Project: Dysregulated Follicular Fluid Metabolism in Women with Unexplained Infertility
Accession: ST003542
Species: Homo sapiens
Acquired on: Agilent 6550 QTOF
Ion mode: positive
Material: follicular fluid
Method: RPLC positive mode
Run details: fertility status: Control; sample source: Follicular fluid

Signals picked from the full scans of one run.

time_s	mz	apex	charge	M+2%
90	117.0556	7.4e3	-	-
90	129.1000	6.4e3	-	-
90	287.2402	6.3e3	1	-
90	170.0574	6.3e3	-	-
90	188.0330	6.3e3	-	-
90	255.0742	6.0e3	-	-
90	105.0685	5.2e3	-	-
90	152.0670	5.0e3	-	-
90	245.0962	4.9e3	-	-
90	331.1335	4.6e3	-	-
90	105.0323	4.5e3	-	-
90	182.0772	4.5e3	-	-
90	216.1244	4.4e3	-	-
90	121.0631	4.0e3	-	-
90	258.1660	4.0e3	1	-
90	197.1130	3.8e3	-	-
90	159.1098	3.7e3	-	-
90	256.1125	3.1e3	-	-
90	142.9375	2.6e3	-	-
90	182.9110	2.5e3	-	-
90	288.0983	2.5e3	-	-
90	103.0373	2.4e3	-	-
90	180.0641	2.4e3	-	-
90	145.0294	2.3e3	-	-
90	100.1106	2.3e3	-	-
90	172.1300	2.2e3	-	-
90	199.1269	2.1e3	-	-
90	195.0962	2.1e3	-	-
90	142.0624	2.1e3	-	-
90	265.1140	2.1e3	-	-
90	127.0715	2.0e3	-	-
90	258.9203	1.9e3	-	-
90	154.0934	1.8e3	-	-
90	151.0580	1.7e3	-	-
90	134.1151	1.7e3	-	-
90	198.1177	1.6e3	-	-
90	269.1303	1.6e3	-	-
90	206.1352	1.6e3	-	-
90	175.1425	1.5e3	-	-
90	102.1264	1.3e3	-	-
90	242.1326	1.3e3	-	-
90	306.8481	1.2e3	-	-
90	301.1412	1.1e3	-	-
90	235.0460	1.1e3	-	-
90	195.0328	1.1e3	-	-
90	147.0213	1.0e3	-	-
90	218.1476	9.3e2	-	-
90	283.1462	9.0e2	-	-
94	102.0901	3.7e4	-	-
94	172.1041	2.4e4	-	-
94	129.9919	1.7e4	-	-
94	179.0639	9.9e3	-	-
94	112.0754	8.7e3	-	-
94	175.0873	7.2e3	1	-
94	288.1763	7.0e3	1	-
94	239.0310	6.1e3	-	-
94	115.0051	5.7e3	-	-
94	173.1256	5.5e3	-	-
94	363.1578	5.4e3	-	-
94	109.9899	5.0e3	-	-
94	174.0520	4.9e3	-	-
94	272.1573	4.7e3	1	-
94	229.1381	4.4e3	-	-
94	229.0946	3.0e3	-	-
94	241.1260	3.0e3	-	-
94	192.1195	2.8e3	-	-
94	328.1709	2.8e3	-	-
94	235.1149	2.5e3	-	-
94	267.1171	2.5e3	-	-
94	168.0314	2.4e3	-	-
94	319.1369	2.3e3	-	-
94	156.1359	2.1e3	-	-
94	184.9105	2.1e3	-	-
94	383.0749	2.1e3	-	-
94	123.0027	2.0e3	-	-
94	253.0030	1.9e3	-	-
94	119.0476	1.8e3	-	-
94	151.0825	1.7e3	-	-
94	229.0022	1.5e3	-	-
94	287.1714	1.2e3	-	-
94	101.0169	1.1e3	-	-
94	150.0876	1.0e3	-	-
94	120.0437	9.6e2	-	-
94	106.0646	8.1e2	-	-
97	181.0704	1.9e4	-	-
97	157.0944	1.3e4	-	-
97	190.0828	1.1e4	1	-
97	137.0683	6.8e3	-	-
97	125.0690	4.5e3	-	-
97	246.1525	4.2e3	-	-
97	113.1056	4.2e3	-	-
97	199.1040	2.4e3	-	-
97	260.9191	2.1e3	-	-
97	228.1573	1.9e3	-	-
97	320.1563	1.8e3	-	-
97	372.9986	1.7e3	-	-
97	280.1598	1.6e3	-	-
97	194.9643	1.3e3	-	-
97	300.1472	1.3e3	-	-
97	162.9714	1.0e3	-	-
